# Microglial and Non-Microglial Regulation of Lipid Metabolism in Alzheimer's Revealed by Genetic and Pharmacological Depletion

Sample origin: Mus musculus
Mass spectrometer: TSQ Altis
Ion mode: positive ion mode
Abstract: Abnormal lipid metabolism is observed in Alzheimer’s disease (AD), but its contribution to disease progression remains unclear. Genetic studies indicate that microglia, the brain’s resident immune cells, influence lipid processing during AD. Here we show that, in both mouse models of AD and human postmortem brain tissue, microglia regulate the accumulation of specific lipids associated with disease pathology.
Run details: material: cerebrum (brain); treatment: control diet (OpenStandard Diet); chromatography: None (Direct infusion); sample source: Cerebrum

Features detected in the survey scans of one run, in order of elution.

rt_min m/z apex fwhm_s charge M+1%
0.90 654.6 2.3e5 5 - -
0.90 986.3 2.2e5 258 - -
0.90 923.9 2.2e5 17 - -
0.90 898.1 2.2e5 254 - -
0.90 974.7 2.1e5 268 - -
0.90 910.2 2.0e5 251 - -
0.90 922.5 2.0e5 7 - -
0.90 640.9 1.9e5 267 - -
0.92 731.6 4.8e5 287 - -
0.92 749.6 4.0e5 273 - -
0.92 729.6 3.6e5 278 - -
0.92 941.7 3.4e5 274 - -
0.92 889.8 2.4e5 259 - -
0.92 939.2 2.4e5 258 - -
0.92 727.8 2.3e5 14 - -
0.92 994.9 2.3e5 7 - -
0.92 947.2 2.3e5 14 - -
0.92 714.1 2.1e5 8 - -
0.92 665.6 1.8e5 252 - -
0.94 727.4 4.6e5 6 - -
0.94 886.8 3.4e5 264 - -
0.94 571.3 3.0e5 9 - -
0.94 872.4 2.9e5 265 - -
0.94 877.7 2.8e5 263 - -
0.94 876.6 2.7e5 260 - -
0.94 961.8 2.6e5 278 1 80
0.94 964.7 2.6e5 289 - -
0.94 958.9 2.5e5 250 - -
0.94 889.2 2.4e5 18 - -
0.94 911.2 2.4e5 267 - -
0.94 975.4 2.3e5 268 1 91
0.94 998.4 2.2e5 14 - -
0.94 537.4 2.1e5 12 - -
0.95 689.6 3.8e5 259 - -
0.95 912.8 3.3e5 273 - -
0.95 868.7 2.7e5 280 - -
0.95 928.5 2.6e5 23 - -
0.95 705.5 2.5e5 280 - -
0.95 882.2 2.3e5 8 - -
0.95 973.7 2.3e5 261 - -
0.95 949.8 2.1e5 259 - -
0.95 972.4 2.0e5 258 - -
0.95 664.5 2.0e5 250 - -
0.97 827.7 7.3e5 249 - -
0.97 828.7 6.5e5 260 - -
0.97 993.8 3.2e5 261 - -
0.97 901.7 3.0e5 306 - -
0.97 559.4 2.8e5 39 - -
0.97 929.9 2.7e5 257 - -
0.97 714.6 2.6e5 285 - -
0.97 954.9 2.5e5 259 - -
0.97 925.5 2.4e5 268 - -
0.97 580.9 2.4e5 6 - -
0.97 954.3 2.4e5 258 - -
0.97 906.5 2.3e5 281 - -
0.97 642.4 2.3e5 249 - -
0.97 922.2 2.3e5 256 - -
0.97 639.2 2.3e5 289 - -
0.97 987.0 2.3e5 256 - -
0.97 945.1 2.2e5 261 - -
0.97 607.4 1.7e5 275 - -
0.99 927.8 2.8e5 267 - -
0.99 919.9 2.7e5 266 - -
0.99 931.3 2.6e5 256 - -
0.99 729.2 2.6e5 253 - -
0.99 984.4 2.5e5 251 - -
0.99 945.9 2.5e5 252 - -
0.99 893.0 2.4e5 257 - -
0.99 891.3 2.4e5 256 - -
0.99 978.6 2.2e5 250 - -
0.99 862.3 2.1e5 253 - -
0.99 620.7 1.9e5 252 - -
0.99 976.1 1.9e5 252 - -
0.99 635.1 1.7e5 266 - -
1.00 730.7 4.1e5 254 - -
1.00 721.5 3.4e5 275 - -
1.00 939.5 3.1e5 262 - -
1.00 970.0 2.8e5 283 - -
1.00 917.7 2.6e5 277 1 84
1.00 903.7 2.6e5 258 - -
1.00 949.3 2.2e5 255 - -
1.00 677.5 2.2e5 252 - -
1.00 988.8 2.1e5 272 1 98
1.00 971.4 1.9e5 245 - -
1.00 665.1 1.7e5 260 - -
5.02 663.2 1.9e5 285 - -
5.04 723.3 6.2e5 247 - -
5.05 627.7 2.3e5 259 - -
5.05 703.2 2.2e5 255 - -
5.05 618.8 1.7e5 251 - -
5.05 989.1 1.7e5 7 - -
5.06 625.5 4.5e5 4 - -
5.06 879.7 2.0e5 255 - -
5.08 606.7 2.2e5 253 - -
5.08 853.4 1.9e5 14 - -
5.08 643.2 1.8e5 248 - -
5.09 847.2 2.0e5 7 - -
5.09 715.0 1.7e5 5 - -
5.10 830.3 2.8e5 6 - -
5.10 725.8 2.6e5 5 - -
5.10 656.9 1.7e5 254 - -
5.12 731.7 5.6e5 10 - -
5.12 690.5 2.4e5 315 - -
5.12 902.3 2.4e5 249 - -
5.12 699.2 2.0e5 250 - -
5.13 889.7 2.9e5 10 1 68
5.13 885.4 2.8e5 255 - -
5.13 998.1 1.9e5 261 - -
5.14 991.8 1.8e5 9 - -
5.16 960.3 2.8e5 6 - -
5.16 860.8 2.5e5 256 - -
5.16 623.7 2.3e5 269 - -
5.16 625.1 2.0e5 8 - -
5.16 970.5 1.8e5 14 - -
5.17 939.0 1.8e5 6 - -
5.17 925.0 1.7e5 6 - -
5.18 870.1 2.0e5 11 - -
5.18 883.6 2.0e5 7 - -
5.18 611.1 2.0e5 10 - -
5.20 703.1 2.5e5 5 - -
5.21 687.9 3.8e5 9 - -
5.21 727.0 1.9e5 6 - -
5.21 874.2 1.8e5 28 - -
5.21 719.9 1.7e5 8 - -
5.22 953.0 1.8e5 4 - -
5.22 622.0 1.7e5 8 - -
5.24 883.1 2.5e5 6 - -
5.25 828.0 3.1e5 11 - -
5.25 897.0 2.1e5 14 - -
5.25 996.8 1.8e5 16 - -
5.26 613.1 2.2e5 12 - -
5.28 925.1 2.2e5 37 - -
5.28 987.1 2.1e5 18 - -
5.28 917.6 2.1e5 43 - -
5.28 621.1 1.8e5 6 - -
5.28 994.2 1.8e5 10 - -
5.28 672.4 1.7e5 11 - -
5.28 648.9 1.7e5 8 - -
5.29 843.7 4.8e5 17 - -
5.29 969.5 2.8e5 10 - -
5.29 935.2 1.8e5 8 - -
5.29 865.1 1.7e5 7 - -
5.30 977.8 2.0e5 11 - -
5.30 643.2 1.8e5 8 - -
5.30 979.7 1.8e5 21 - -
5.32 914.1 4.1e5 6 - -
5.32 658.1 2.9e5 14 - -
5.32 992.9 2.4e5 6 - -
5.32 993.6 2.3e5 22 1 77
5.32 992.2 2.0e5 11 - -
5.32 668.9 1.8e5 5 - -
5.32 987.9 1.8e5 12 - -
5.32 985.4 1.8e5 10 - -
5.32 928.0 1.7e5 6 - -
5.33 709.9 3.0e5 16 - -
5.33 961.3 1.8e5 9 - -
5.34 752.9 3.6e5 6 - -
5.34 870.3 2.3e5 10 - -
5.34 983.3 1.9e5 4 - -
5.34 714.2 1.8e5 10 - -
5.36 998.8 2.0e5 17 - -
5.36 911.3 1.8e5 22 - -
5.37 930.7 2.6e5 15 - -
5.37 635.6 2.2e5 24 - -
5.37 923.4 2.1e5 10 - -
5.37 711.8 2.1e5 5 - -
5.37 955.5 2.0e5 19 - -
5.37 958.6 2.0e5 15 - -
5.37 644.4 1.9e5 24 - -
5.37 825.9 1.8e5 9 - -
5.37 950.4 1.8e5 18 - -
5.38 865.6 3.3e5 10 - -
5.38 825.2 2.2e5 6 - -
5.38 678.0 2.2e5 14 - -
5.38 905.3 2.0e5 20 - -
5.38 995.3 1.9e5 14 - -
5.38 871.2 1.7e5 10 - -
5.38 662.1 1.7e5 7 - -
5.38 677.0 1.7e5 17 - -
5.40 749.5 3.8e5 11 - -
5.40 718.9 2.0e5 7 - -
5.40 919.6 1.9e5 17 - -
5.41 657.5 3.1e5 284 - -
5.41 678.7 2.4e5 3 - -
5.41 988.8 2.3e5 19 - -
5.41 967.4 1.9e5 10 - -
5.41 945.4 1.9e5 6 - -
5.41 667.7 1.8e5 14 - -
5.42 643.5 3.0e5 33 - -
5.42 885.0 2.3e5 9 - -
5.42 649.6 2.2e5 30 - -
5.42 690.9 2.1e5 21 - -
5.42 879.3 2.1e5 24 - -
5.42 954.0 2.0e5 18 - -
5.42 637.7 2.0e5 9 - -
5.42 892.1 1.9e5 14 - -
5.42 845.1 1.8e5 6 - -
5.44 912.5 2.5e5 32 - -
5.44 934.7 2.3e5 49 - -
5.44 985.7 2.2e5 22 - -
